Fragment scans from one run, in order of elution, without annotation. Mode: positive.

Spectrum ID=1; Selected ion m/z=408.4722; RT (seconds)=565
No., M/Z, norm. int.
1, 204.117, 57
2, 241.109, 45
3, 329.140, 41
4, 331.120, 35
5, 332.954, 70
6, 333.135, 35
7, 343.156, 35
8, 345.172, 43
9, 347.151, 54
10, 361.130, 64
11, 361.167, 40
12, 365.162, 48
13, 373.130, 36
14, 373.167, 49
15, 375.146, 76
16, 375.183, 37
17, 379.141, 56
18, 389.162, 64
19, 391.141, 62
20, 391.178, 76
21, 393.157, 100
22, 393.193, 48

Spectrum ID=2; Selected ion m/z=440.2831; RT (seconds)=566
No., M/Z, norm. int.
1, 375.146, 15
2, 379.141, 13
3, 389.126, 12
4, 389.162, 12
5, 391.141, 14
6, 393.157, 13
7, 403.141, 12
8, 403.177, 14
9, 405.157, 24
10, 405.193, 12
11, 407.136, 27
12, 407.172, 29
13, 410.230, 12
14, 421.152, 20
15, 421.188, 16
16, 423.131, 11
17, 423.167, 31
18, 423.204, 12
19, 425.147, 18
20, 425.183, 19
21, 438.179, 12
22, 440.282, 100

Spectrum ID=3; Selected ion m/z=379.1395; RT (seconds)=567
No., M/Z, norm. int.
1, 287.129, 27
2, 291.136, 34
3, 301.146, 32
4, 303.124, 33
5, 313.145, 26
6, 315.161, 31
7, 317.140, 41
8, 331.120, 30
9, 331.156, 32
10, 333.135, 28
11, 335.151, 34
12, 343.156, 36
13, 345.135, 54
14, 345.172, 34
15, 349.130, 34
16, 351.157, 54
17, 359.151, 32
18, 361.130, 50
19, 361.167, 67
20, 363.146, 100
21, 363.182, 43
22, 377.162, 33

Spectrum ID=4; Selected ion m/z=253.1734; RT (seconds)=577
No., M/Z, norm. int.
1, 161.072, 64
2, 162.075, 7
3, 189.067, 24
4, 193.087, 6
5, 193.098, 13
6, 193.123, 7
7, 221.093, 100
8, 222.097, 14
9, 235.134, 6

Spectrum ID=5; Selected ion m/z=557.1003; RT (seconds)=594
No., M/Z, norm. int.
1, 176.970, 6
2, 186.129, 7
3, 237.223, 7
4, 311.260, 11
5, 313.276, 100
6, 314.279, 18
7, 329.271, 12
8, 331.286, 31
9, 332.290, 5
10, 507.152, 5
11, 507.189, 6
12, 509.168, 5
13, 521.204, 10
14, 523.184, 8
15, 523.221, 9
16, 537.275, 6
17, 539.216, 7
18, 539.251, 5
19, 539.291, 7
20, 541.194, 6
21, 554.424, 6
22, 555.427, 7

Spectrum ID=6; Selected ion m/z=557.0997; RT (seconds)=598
No., M/Z, norm. int.
1, 237.223, 6
2, 311.260, 12
3, 313.276, 100
4, 314.279, 19
5, 329.270, 12
6, 331.286, 27
7, 332.289, 6
8, 491.193, 5
9, 505.173, 5
10, 507.189, 6
11, 521.168, 6
12, 521.205, 7
13, 523.184, 9
14, 523.221, 7
15, 525.200, 5
16, 537.276, 5
17, 539.216, 7
18, 539.291, 8
19, 541.194, 6

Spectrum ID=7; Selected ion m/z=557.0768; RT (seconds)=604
No., M/Z, norm. int.
1, 186.129, 7
2, 212.202, 8
3, 237.223, 5
4, 311.260, 7
5, 313.276, 100
6, 314.279, 21
7, 317.067, 7
8, 329.271, 11
9, 331.286, 29
10, 332.289, 6
11, 505.210, 4
12, 507.189, 5
13, 509.168, 4
14, 521.205, 6
15, 521.241, 4
16, 523.184, 5
17, 523.221, 6
18, 525.200, 4
19, 537.276, 4
20, 539.216, 5
21, 539.291, 8
22, 541.195, 5

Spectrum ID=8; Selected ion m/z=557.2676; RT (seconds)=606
No., M/Z, norm. int.
1, 237.223, 4
2, 253.145, 5
3, 311.260, 5
4, 313.276, 100
5, 314.279, 19
6, 329.271, 8
7, 331.286, 21
8, 332.289, 4
9, 363.146, 5
10, 383.172, 5
11, 393.157, 4
12, 409.152, 4
13, 409.188, 5
14, 421.188, 5
15, 507.189, 5
16, 509.206, 4
17, 521.205, 5
18, 523.184, 5
19, 523.221, 5
20, 539.179, 4
21, 539.216, 6
22, 539.292, 9

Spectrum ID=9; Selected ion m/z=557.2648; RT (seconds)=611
No., M/Z, norm. int.
1, 239.238, 3
2, 257.140, 4
3, 311.260, 5
4, 313.276, 100
5, 314.279, 19
6, 329.271, 6
7, 331.286, 27
8, 332.290, 5
9, 397.152, 3
10, 424.199, 3
11, 441.178, 4
12, 481.173, 3
13, 507.189, 4
14, 521.205, 4
15, 521.242, 3
16, 523.184, 4
17, 523.221, 5
18, 525.199, 4
19, 539.216, 5
20, 539.292, 9
21, 540.294, 3
22, 541.194, 3

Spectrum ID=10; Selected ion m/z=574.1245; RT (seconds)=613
No., M/Z, norm. int.
1, 176.970, 6
2, 313.276, 46
3, 329.271, 7
4, 331.286, 100
5, 332.289, 21
6, 523.184, 6
7, 537.200, 7
8, 539.179, 6
9, 539.292, 26
10, 540.295, 6
11, 555.211, 6
12, 559.220, 5

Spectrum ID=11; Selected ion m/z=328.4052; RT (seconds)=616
No., M/Z, norm. int.
1, 158.119, 100
2, 159.122, 10
3, 164.125, 20
4, 167.071, 5
5, 176.129, 35
6, 183.103, 6
7, 197.118, 4
8, 235.134, 4
9, 247.098, 5
10, 251.129, 4
11, 263.129, 7
12, 277.109, 5
13, 277.145, 4
14, 279.125, 5
15, 281.140, 4
16, 293.140, 6
17, 295.119, 4
18, 310.239, 7
19, 311.151, 4
20, 311.224, 52
21, 312.227, 9
22, 313.276, 11

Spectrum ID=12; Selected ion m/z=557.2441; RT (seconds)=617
No., M/Z, norm. int.
1, 158.119, 6
2, 313.276, 100
3, 314.279, 20
4, 328.250, 20
5, 331.286, 24
6, 332.290, 6
7, 521.205, 3
8, 523.184, 3
9, 539.216, 4
10, 539.291, 8

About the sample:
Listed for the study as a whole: Synechococcus, environmental samples
Acquired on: solariX
Preparation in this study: Solid-phase extraction of DOM (PPL), LC-MS/MS in positive mode on a solariX instrument.
Sample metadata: material: marine dissolved organic matter extract; method: positive mode MS2, solariX
Study: DOM Interlab-LCMS 2021- Lab 023
Keywords: DOM, Interlab Study
Repository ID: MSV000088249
